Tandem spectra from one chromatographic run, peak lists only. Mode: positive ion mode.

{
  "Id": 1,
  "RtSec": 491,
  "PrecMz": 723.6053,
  "mz_array": [59.062, 102.123, 333.241, 355.177, 369.338, 370.347, 370.362, 495.272, 535.536, 551.328, 553.544, 578.523, 580.542, 607.389, 607.411, 608.582, 616.195, 663.454, 664.439, 664.468, 721.168, 723.602],
  "intensity_array": [74, 8, 17, 10, 14, 15, 8, 16, 29, 13, 9, 17, 10, 60, 10, 42, 17, 236, 18, 14, 9, 999]
}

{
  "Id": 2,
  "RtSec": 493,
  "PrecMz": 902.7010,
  "mz_array": [184.073, 719.576, 743.590, 815.700, 820.664, 842.649, 843.602, 844.681, 867.684, 902.695],
  "intensity_array": [89, 8, 5, 482, 30, 13, 26, 181, 5, 999]
}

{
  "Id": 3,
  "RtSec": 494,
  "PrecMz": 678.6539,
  "mz_array": [59.063, 133.086, 184.070, 280.262, 291.231, 369.348, 370.354, 381.294, 559.190, 580.535, 602.584, 614.563, 617.175, 617.194, 618.189, 619.190, 620.580, 643.648, 660.621, 660.655, 661.453, 678.653],
  "intensity_array": [87, 12, 9, 11, 20, 37, 12, 14, 9, 105, 58, 13, 15, 13, 125, 12, 10, 8, 13, 6, 68, 999]
}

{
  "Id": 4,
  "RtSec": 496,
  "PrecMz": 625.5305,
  "mz_array": [59.062, 257.115, 391.308, 413.260, 607.606, 623.496, 625.532],
  "intensity_array": [133, 524, 51, 79, 72, 48, 999]
}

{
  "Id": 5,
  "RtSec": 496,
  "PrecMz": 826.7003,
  "mz_array": [149.054, 184.072, 279.161, 419.350, 475.429, 548.514, 601.522, 654.606, 655.607, 662.608, 766.596, 767.623, 778.607, 779.579, 783.562, 797.695, 808.722, 809.659, 813.102, 815.702, 815.768, 816.697],
  "intensity_array": [16, 194, 40, 57, 40, 56, 47, 77, 24, 30, 16, 20, 126, 16, 16, 25, 29, 25, 44, 999, 31, 202]
}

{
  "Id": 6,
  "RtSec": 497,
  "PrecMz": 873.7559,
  "mz_array": [184.071, 268.974, 786.587, 786.621, 813.549, 815.700, 837.708, 856.707],
  "intensity_array": [121, 16, 98, 55, 39, 999, 17, 12]
}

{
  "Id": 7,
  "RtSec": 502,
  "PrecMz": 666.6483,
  "mz_array": [59.063, 219.172, 264.267, 282.277, 300.286, 318.300, 369.351, 371.318, 408.382, 429.382, 430.376, 447.383, 448.397, 551.505, 630.597, 630.637, 631.532, 631.567, 648.633, 649.552, 649.578, 666.645],
  "intensity_array": [23, 7, 12, 25, 17, 16, 42, 6, 6, 11, 19, 7, 10, 20, 7, 18, 25, 15, 221, 12, 7, 999]
}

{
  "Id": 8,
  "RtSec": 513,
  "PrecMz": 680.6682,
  "mz_array": [59.062, 264.268, 369.351, 439.202, 495.267, 551.328, 604.602, 607.391, 622.613, 662.646, 663.455, 678.494, 680.667],
  "intensity_array": [146, 10, 9, 9, 47, 58, 39, 83, 12, 7, 303, 9, 999]
}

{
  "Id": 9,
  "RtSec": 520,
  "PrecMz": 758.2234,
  "mz_array": [147.066, 184.072, 207.031, 221.085, 281.051, 295.103, 326.967, 341.018, 355.071, 415.037, 429.091, 503.108, 758.223],
  "intensity_array": [10, 148, 8, 23, 112, 7, 8, 45, 37, 35, 63, 97, 999]
}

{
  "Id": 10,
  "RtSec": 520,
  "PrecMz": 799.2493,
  "mz_array": [59.062, 113.133, 149.023, 150.025, 167.034, 184.075, 261.152, 279.163, 280.161, 280.172, 391.284, 392.285, 409.311, 521.482, 521.505, 606.562, 698.583, 737.439, 739.450, 748.507, 781.671, 799.250],
  "intensity_array": [69, 13, 89, 14, 42, 32, 22, 42, 23, 15, 353, 312, 18, 32, 16, 15, 14, 54, 18, 17, 14, 999]
}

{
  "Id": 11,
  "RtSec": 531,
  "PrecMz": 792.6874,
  "mz_array": [88.113, 184.075, 308.295, 310.315, 369.339, 385.282, 387.291, 607.548, 607.580, 651.543, 757.603, 790.154, 792.685],
  "intensity_array": [131, 8, 8, 5, 5, 10, 6, 8, 9, 8, 21, 16, 999]
}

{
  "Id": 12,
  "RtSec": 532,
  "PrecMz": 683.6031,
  "mz_array": [165.088, 177.089, 203.103, 354.248, 370.361, 383.322, 384.317, 427.361, 445.370, 466.392, 522.456, 522.474, 554.330, 579.528, 579.539, 638.151, 643.283, 665.643, 665.672, 666.465, 666.616, 683.605],
  "intensity_array": [72, 42, 30, 28, 81, 61, 50, 204, 160, 39, 51, 34, 74, 43, 43, 34, 30, 86, 204, 147, 31, 999]
}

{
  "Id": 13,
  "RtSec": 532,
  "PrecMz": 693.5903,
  "mz_array": [59.062, 301.140, 302.141, 303.143, 340.291, 367.339, 413.265, 413.291, 414.270, 414.419, 415.272, 579.527, 579.550, 633.171, 635.540, 649.416, 658.386, 658.560, 675.629, 691.221, 691.348, 693.592],
  "intensity_array": [18, 119, 157, 89, 9, 10, 179, 10, 537, 14, 428, 16, 16, 56, 193, 13, 13, 20, 27, 13, 18, 999]
}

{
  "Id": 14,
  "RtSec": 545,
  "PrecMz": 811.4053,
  "mz_array": [184.072, 185.076, 310.309, 693.348, 709.381, 752.526, 794.573, 811.408],
  "intensity_array": [70, 9, 5, 6, 293, 6, 10, 999]
}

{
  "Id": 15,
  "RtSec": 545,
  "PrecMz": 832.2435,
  "mz_array": [147.065, 184.074, 207.033, 221.084, 266.998, 281.050, 295.104, 341.019, 355.071, 400.988, 415.038, 429.089, 503.106, 577.130, 649.517, 773.513, 815.222, 832.244],
  "intensity_array": [6, 13, 5, 27, 8, 53, 7, 16, 157, 6, 17, 30, 26, 14, 32, 40, 10, 999]
}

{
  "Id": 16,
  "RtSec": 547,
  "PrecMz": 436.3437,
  "mz_array": [71.085, 88.110, 113.060, 113.134, 149.021, 149.028, 217.056, 238.980, 261.045, 279.060, 279.153, 376.867, 377.131, 391.280, 391.300, 395.099, 401.127, 401.308, 401.340, 418.884, 419.319, 436.347],
  "intensity_array": [42, 80, 27, 40, 59, 192, 54, 116, 370, 84, 168, 97, 710, 282, 198, 459, 126, 289, 75, 128, 334, 999]
}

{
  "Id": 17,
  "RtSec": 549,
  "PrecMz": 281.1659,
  "mz_array": [94.037, 121.029, 122.030, 123.036, 149.022, 150.027, 151.028, 205.084, 206.089, 207.091, 239.170, 281.166],
  "intensity_array": [10, 37, 36, 19, 602, 806, 999, 32, 71, 194, 14, 216]
}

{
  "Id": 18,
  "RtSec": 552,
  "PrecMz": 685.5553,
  "mz_array": [183.174, 299.204, 317.210, 369.353, 370.351, 383.316, 384.320, 411.350, 412.350, 439.376, 440.382, 467.410, 468.414, 496.448, 523.479, 524.476, 617.178, 639.166, 639.181, 650.615, 683.451, 685.558],
  "intensity_array": [13, 17, 147, 426, 24, 48, 48, 61, 88, 99, 155, 147, 348, 73, 17, 118, 46, 14, 19, 17, 15, 999]
}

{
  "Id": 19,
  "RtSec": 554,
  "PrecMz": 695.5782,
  "mz_array": [161.132, 243.213, 325.215, 327.236, 367.339, 369.350, 407.294, 449.411, 489.448, 579.534, 580.539, 678.522, 695.573],
  "intensity_array": [12, 13, 9, 48, 14, 392, 11, 9, 9, 30, 851, 11, 999]
}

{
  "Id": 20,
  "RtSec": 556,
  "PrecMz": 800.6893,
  "mz_array": [88.112, 149.022, 167.035, 184.074, 360.347, 391.281, 392.291, 393.289, 409.323, 680.620, 682.610, 682.643, 696.594, 699.500, 740.564, 740.604, 740.631, 747.562, 759.569, 782.578, 783.603, 800.681],
  "intensity_array": [82, 37, 19, 65, 18, 108, 161, 127, 18, 226, 24, 61, 65, 40, 34, 60, 84, 21, 40, 22, 33, 999]
}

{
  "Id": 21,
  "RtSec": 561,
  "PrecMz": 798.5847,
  "mz_array": [71.088, 88.112, 113.133, 149.023, 167.033, 184.073, 261.146, 279.159, 391.282, 408.301, 408.316, 680.627, 682.645, 738.426, 738.564, 762.610, 765.529, 778.593, 780.545, 780.568, 780.682, 798.596],
  "intensity_array": [12, 115, 22, 105, 52, 14, 27, 50, 999, 38, 13, 214, 23, 16, 36, 45, 21, 21, 13, 26, 19, 482]
}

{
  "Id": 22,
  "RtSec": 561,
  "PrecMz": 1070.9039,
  "mz_array": [413.267, 663.454, 679.609, 680.623, 1070.900],
  "intensity_array": [725, 18, 11, 826, 999]
}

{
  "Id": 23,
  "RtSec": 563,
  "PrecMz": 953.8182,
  "mz_array": [59.062, 149.021, 205.087, 279.159, 360.351, 578.527, 621.295, 640.628, 658.642, 675.672, 680.614, 687.552, 845.556, 846.541, 846.575, 876.609, 893.581, 906.616, 918.694, 936.663, 936.732, 950.706],
  "intensity_array": [25, 46, 89, 358, 69, 32, 26, 999, 28, 367, 33, 15, 16, 37, 30, 18, 28, 16, 20, 15, 26, 23]
}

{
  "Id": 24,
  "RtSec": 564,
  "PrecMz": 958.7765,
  "mz_array": [301.141, 663.461, 679.617, 680.625, 958.777],
  "intensity_array": [290, 23, 10, 999, 977]
}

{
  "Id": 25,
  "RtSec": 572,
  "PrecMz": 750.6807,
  "mz_array": [88.112, 617.182, 715.585, 748.161, 750.675],
  "intensity_array": [192, 7, 8, 7, 999]
}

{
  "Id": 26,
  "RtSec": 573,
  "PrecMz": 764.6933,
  "mz_array": [88.113, 101.108, 102.127, 340.284, 369.357, 413.270, 493.426, 579.534, 616.169, 617.179, 618.149, 618.201, 623.497, 663.562, 702.599, 729.608, 729.711, 746.740, 747.523, 762.133, 762.251, 764.690],
  "intensity_array": [15, 18, 261, 11, 14, 28, 24, 462, 52, 295, 15, 11, 17, 19, 28, 18, 16, 13, 13, 14, 10, 999]
}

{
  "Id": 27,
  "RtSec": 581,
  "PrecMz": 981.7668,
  "mz_array": [59.063, 221.084, 281.051, 282.052, 283.049, 341.018, 342.016, 355.070, 356.071, 357.067, 429.090, 429.373, 430.093, 431.092, 503.106, 504.112, 505.105, 921.692, 923.708, 964.744, 965.246, 981.772],
  "intensity_array": [20, 28, 60, 21, 14, 24, 11, 55, 25, 22, 69, 22, 48, 44, 46, 36, 46, 21, 20, 59, 11, 999]
}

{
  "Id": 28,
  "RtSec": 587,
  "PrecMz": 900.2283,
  "mz_array": [594.572, 594.756, 595.581, 595.764, 596.770, 597.469, 597.779, 598.781, 610.892, 611.876, 612.895, 627.467, 627.497, 763.518, 784.613, 793.563, 821.640, 865.690, 883.677, 883.714, 897.842, 900.226],
  "intensity_array": [19, 19, 13, 95, 117, 11, 50, 29, 10, 108, 32, 11, 10, 13, 9, 13, 9, 12, 23, 12, 9, 999]
}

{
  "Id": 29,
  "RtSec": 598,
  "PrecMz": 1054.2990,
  "mz_array": [184.073, 185.077, 207.031, 221.085, 281.051, 295.106, 341.021, 355.070, 369.129, 415.027, 429.091, 503.107, 577.132, 769.661, 771.661, 1037.256, 1037.302, 1054.301],
  "intensity_array": [66, 17, 6, 24, 32, 8, 17, 99, 10, 10, 52, 40, 17, 7, 11, 12, 10, 999]
}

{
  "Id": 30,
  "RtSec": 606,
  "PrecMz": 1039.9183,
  "mz_array": [59.062, 184.073, 597.500, 755.624, 755.654, 783.669, 875.714, 876.694, 876.716, 901.746, 979.612, 979.662, 979.740, 986.763, 986.803, 1004.766, 1022.653, 1022.701, 1022.807, 1039.911],
  "intensity_array": [6, 68, 10, 5, 9, 12, 111, 5, 10, 10, 6, 11, 22, 39, 7, 27, 9, 29, 9, 999]
}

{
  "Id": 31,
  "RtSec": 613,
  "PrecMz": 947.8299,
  "mz_array": [203.179, 269.227, 287.238, 311.238, 339.290, 340.292, 600.507, 601.521, 602.524, 623.505, 624.511, 625.522, 626.525, 628.539, 647.504, 648.508, 649.520, 650.523, 674.525, 912.758, 930.769, 944.762],
  "intensity_array": [68, 60, 67, 56, 166, 90, 66, 554, 857, 73, 137, 549, 999, 91, 182, 366, 91, 203, 57, 54, 615, 74]
}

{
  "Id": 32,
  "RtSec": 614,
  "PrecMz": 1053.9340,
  "mz_array": [184.074, 637.476, 663.504, 687.489, 769.658, 769.691, 797.704, 851.717, 877.724, 1053.934],
  "intensity_array": [109, 11, 17, 24, 20, 7, 10, 5, 5, 999]
}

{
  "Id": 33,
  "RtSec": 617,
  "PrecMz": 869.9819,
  "mz_array": [159.114, 184.067, 184.076, 264.274, 311.253, 549.475, 551.494, 573.493, 575.491, 575.518, 597.483, 597.504, 599.490, 599.515, 601.510, 601.524, 782.572, 782.610, 783.566, 811.630, 853.721],
  "intensity_array": [36, 26, 13, 15, 50, 67, 401, 363, 34, 364, 162, 45, 46, 186, 93, 116, 999, 40, 106, 95, 269]
}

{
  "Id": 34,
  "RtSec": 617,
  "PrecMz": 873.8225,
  "mz_array": [245.226, 261.221, 262.224, 263.237, 264.240, 313.274, 314.276, 337.274, 573.487, 574.490, 575.501, 576.504, 577.517, 578.520, 599.502, 600.505, 601.519, 602.520, 604.538, 838.737, 856.746, 870.991],
  "intensity_array": [36, 68, 33, 98, 49, 62, 34, 42, 304, 479, 739, 942, 265, 393, 628, 860, 176, 350, 33, 177, 999, 88]
}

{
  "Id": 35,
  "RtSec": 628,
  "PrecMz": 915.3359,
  "mz_array": [59.063, 608.866, 609.869, 610.873, 611.880, 612.886, 613.893, 614.896, 912.409, 915.335],
  "intensity_array": [17, 7, 121, 687, 714, 559, 291, 45, 32, 999]
}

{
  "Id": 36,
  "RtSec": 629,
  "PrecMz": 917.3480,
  "mz_array": [610.917, 611.881, 612.886, 613.892, 614.898, 615.900, 914.422, 917.347],
  "intensity_array": [45, 298, 952, 766, 231, 19, 51, 999]
}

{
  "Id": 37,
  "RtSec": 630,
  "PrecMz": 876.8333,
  "mz_array": [263.238, 264.241, 265.252, 313.275, 314.277, 340.294, 574.492, 575.504, 576.507, 577.512, 578.523, 579.526, 580.540, 581.539, 601.521, 602.524, 603.526, 604.537, 605.539, 841.754, 859.768, 873.990],
  "intensity_array": [37, 31, 25, 18, 19, 16, 43, 329, 833, 999, 766, 802, 24, 27, 268, 855, 980, 62, 81, 61, 347, 49]
}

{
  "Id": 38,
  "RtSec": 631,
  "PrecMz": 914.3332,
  "mz_array": [608.859, 609.867, 610.874, 611.879, 612.886, 613.892, 614.896, 911.405, 914.327],
  "intensity_array": [47, 396, 440, 354, 213, 93, 13, 11, 999]
}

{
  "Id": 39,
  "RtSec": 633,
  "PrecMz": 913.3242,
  "mz_array": [591.534, 592.537, 607.853, 608.860, 609.867, 610.873, 611.878, 612.513, 612.883, 613.528, 613.890, 614.528, 625.519, 626.504, 626.533, 894.868, 895.869, 896.775, 913.323],
  "intensity_array": [35, 41, 18, 223, 230, 200, 132, 6, 92, 6, 35, 6, 6, 6, 9, 10, 19, 16, 999]
}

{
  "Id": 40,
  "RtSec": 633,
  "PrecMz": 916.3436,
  "mz_array": [610.873, 611.880, 612.886, 613.892, 614.894, 913.438, 916.340],
  "intensity_array": [47, 424, 401, 157, 17, 5, 999]
}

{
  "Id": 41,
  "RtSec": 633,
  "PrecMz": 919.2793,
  "mz_array": [612.881, 613.892, 614.895, 615.897],
  "intensity_array": [59, 602, 999, 81]
}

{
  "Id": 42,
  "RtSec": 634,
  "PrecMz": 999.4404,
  "mz_array": [88.114, 89.116, 102.126, 116.142, 301.138, 369.346, 720.573, 721.589, 964.273, 999.446],
  "intensity_array": [118, 70, 169, 50, 74, 106, 45, 46, 26, 999]
}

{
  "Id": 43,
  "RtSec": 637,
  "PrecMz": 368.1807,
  "mz_array": [88.113, 89.114, 90.122, 102.092, 102.128, 133.100, 199.956, 199.970, 233.226, 243.205, 247.236, 281.101, 333.261, 350.985, 351.201],
  "intensity_array": [999, 493, 118, 20, 33, 15, 37, 19, 20, 21, 21, 44, 48, 25, 37]
}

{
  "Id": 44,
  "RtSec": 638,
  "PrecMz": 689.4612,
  "mz_array": [147.121, 161.129, 203.180, 243.221, 257.225, 287.271, 287.289, 339.259, 367.339, 368.187, 368.340, 369.350, 369.371, 370.111, 370.356, 591.495, 689.455],
  "intensity_array": [16, 25, 86, 10, 11, 11, 23, 37, 32, 13, 26, 999, 68, 51, 522, 254, 140]
}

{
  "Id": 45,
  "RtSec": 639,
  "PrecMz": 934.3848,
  "mz_array": [74.098, 102.128, 589.530, 603.525, 613.891, 628.916, 629.916, 630.935, 650.640, 827.645, 827.676, 857.712, 874.233, 899.741, 899.768, 916.857, 917.742, 917.769, 931.900, 934.378],
  "intensity_array": [46, 362, 27, 37, 196, 56, 464, 33, 24, 21, 22, 66, 22, 34, 34, 34, 57, 48, 23, 999]
}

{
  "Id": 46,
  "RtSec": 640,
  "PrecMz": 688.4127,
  "mz_array": [102.127, 147.067, 149.024, 150.024, 161.136, 229.191, 243.209, 259.237, 367.336, 369.353, 391.284, 392.285, 393.285, 393.302, 393.316, 653.488, 671.488, 671.517, 671.546],
  "intensity_array": [10, 18, 34, 19, 39, 31, 24, 12, 44, 999, 166, 141, 30, 30, 15, 52, 105, 39, 13]
}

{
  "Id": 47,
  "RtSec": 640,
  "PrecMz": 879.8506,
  "mz_array": [265.251, 266.256, 575.504, 576.507, 577.514, 578.520, 579.526, 580.529, 581.540, 582.544, 603.533, 604.539, 605.542, 606.545, 607.557, 608.561, 862.781, 877.004],
  "intensity_array": [15, 14, 24, 100, 307, 698, 999, 840, 186, 136, 79, 360, 695, 615, 15, 14, 93, 33]
}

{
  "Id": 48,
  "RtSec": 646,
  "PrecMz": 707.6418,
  "mz_array": [59.063, 259.238, 369.363, 383.374, 384.376, 385.382, 386.380, 592.574, 630.559, 707.647],
  "intensity_array": [176, 10, 9, 42, 157, 210, 53, 12, 63, 999]
}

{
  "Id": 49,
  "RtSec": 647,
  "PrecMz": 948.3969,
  "mz_array": [88.111, 102.127, 311.236, 603.502, 603.531, 603.559, 605.527, 611.866, 611.890, 612.879, 613.891, 642.931, 642.954, 643.943, 644.938, 645.930, 645.967, 649.526, 933.764, 933.796, 933.832, 948.398],
  "intensity_array": [17, 18, 10, 17, 49, 15, 12, 46, 35, 72, 23, 17, 12, 178, 127, 27, 35, 10, 15, 30, 35, 999]
}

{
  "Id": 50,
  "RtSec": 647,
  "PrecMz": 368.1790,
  "mz_array": [88.113, 89.116, 90.113, 90.122, 102.092, 102.126, 147.120, 161.130, 199.968, 243.218, 281.094, 323.303, 323.324, 351.235, 351.245],
  "intensity_array": [999, 455, 13, 55, 20, 16, 12, 15, 16, 10, 25, 27, 36, 15, 13]
}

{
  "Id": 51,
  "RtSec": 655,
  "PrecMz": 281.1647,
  "mz_array": [65.039, 93.034, 121.031, 122.031, 123.033, 149.023, 150.027, 151.028, 205.087, 206.091, 207.091, 281.164],
  "intensity_array": [12, 12, 45, 36, 39, 561, 805, 999, 25, 89, 195, 243]
}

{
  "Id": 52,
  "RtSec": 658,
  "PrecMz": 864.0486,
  "mz_array": [563.541, 564.542, 566.549, 578.510, 578.539, 589.518, 589.546, 589.578, 590.556, 592.586, 603.515, 603.538, 604.538, 604.580, 606.531, 744.629, 762.621, 828.661, 828.745, 846.796, 846.865, 864.041],
  "intensity_array": [523, 999, 34, 21, 19, 19, 35, 40, 142, 29, 19, 81, 96, 12, 19, 30, 26, 14, 18, 147, 14, 28]
}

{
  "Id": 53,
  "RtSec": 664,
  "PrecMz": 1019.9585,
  "mz_array": [161.133, 369.352, 651.608, 653.538, 731.650, 731.681, 737.698, 885.784, 937.823, 1016.696, 1019.952],
  "intensity_array": [6, 320, 12, 5, 5, 11, 30, 6, 109, 6, 999]
}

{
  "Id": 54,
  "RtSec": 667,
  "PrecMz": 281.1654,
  "mz_array": [121.028, 122.030, 123.033, 149.023, 150.026, 150.942, 151.028, 205.088, 206.089, 207.091, 281.167],
  "intensity_array": [42, 25, 35, 593, 879, 13, 999, 37, 69, 167, 200]
}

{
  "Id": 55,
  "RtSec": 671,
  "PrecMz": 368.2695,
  "mz_array": [88.112, 89.116, 90.119, 101.057, 199.963, 266.978, 302.148, 323.308, 351.234, 368.266],
  "intensity_array": [999, 457, 66, 10, 44, 23, 15, 32, 16, 601]
}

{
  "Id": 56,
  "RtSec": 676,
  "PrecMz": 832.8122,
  "mz_array": [184.078, 221.085, 257.253, 503.489, 531.504, 531.538, 533.533, 535.544, 559.546, 561.557, 589.588, 649.498, 649.528, 649.552, 772.551, 773.075, 773.480, 773.522, 815.790, 815.856, 830.166, 832.818],
  "intensity_array": [12, 8, 13, 16, 30, 11, 50, 363, 324, 135, 14, 20, 50, 11, 31, 14, 12, 99, 25, 13, 9, 999]
}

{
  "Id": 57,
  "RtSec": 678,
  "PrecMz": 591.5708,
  "mz_array": [71.087, 85.103, 301.139, 446.883, 574.394, 574.418, 574.428, 591.573],
  "intensity_array": [7, 12, 7, 5, 41, 13, 10, 999]
}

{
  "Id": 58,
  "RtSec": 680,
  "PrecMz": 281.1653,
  "mz_array": [65.041, 121.027, 122.033, 123.033, 149.022, 150.026, 151.028, 205.087, 206.087, 207.090, 281.164],
  "intensity_array": [12, 40, 40, 36, 580, 791, 999, 33, 64, 181, 233]
}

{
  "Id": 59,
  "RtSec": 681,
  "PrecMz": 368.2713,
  "mz_array": [88.112, 89.115, 90.117, 102.090, 102.124, 199.966, 266.977, 281.104, 301.133, 323.320, 323.961, 368.267],
  "intensity_array": [999, 490, 58, 15, 13, 52, 49, 19, 14, 25, 12, 590]
}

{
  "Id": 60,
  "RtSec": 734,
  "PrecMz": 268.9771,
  "mz_array": [64.929, 104.992, 128.952, 143.154, 147.002, 153.113, 164.954, 166.952, 184.963, 186.995, 194.957, 210.169, 211.000, 227.138, 251.164, 251.198, 251.210, 251.970, 252.163, 252.194, 268.979],
  "intensity_array": [11, 228, 17, 8, 20, 6, 64, 629, 26, 311, 43, 13, 64, 9, 7, 19, 10, 155, 17, 19, 999]
}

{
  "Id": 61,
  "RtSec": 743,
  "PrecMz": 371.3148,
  "mz_array": [59.062, 88.112, 101.059, 102.129, 105.028, 111.043, 129.053, 147.063, 164.953, 166.951, 184.963, 241.179, 244.989, 259.190, 266.978, 268.977, 269.981, 326.995, 354.366, 355.106, 355.218, 356.228],
  "intensity_array": [82, 72, 41, 22, 28, 68, 178, 46, 47, 290, 24, 58, 40, 71, 80, 999, 34, 54, 52, 63, 52, 26]
}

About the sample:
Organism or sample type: Mus musculus
Material: plasma
Treatment: high-fat diet plus streptozotocin
Strain: C57BL/6
Time: 16 weeks of age
Title: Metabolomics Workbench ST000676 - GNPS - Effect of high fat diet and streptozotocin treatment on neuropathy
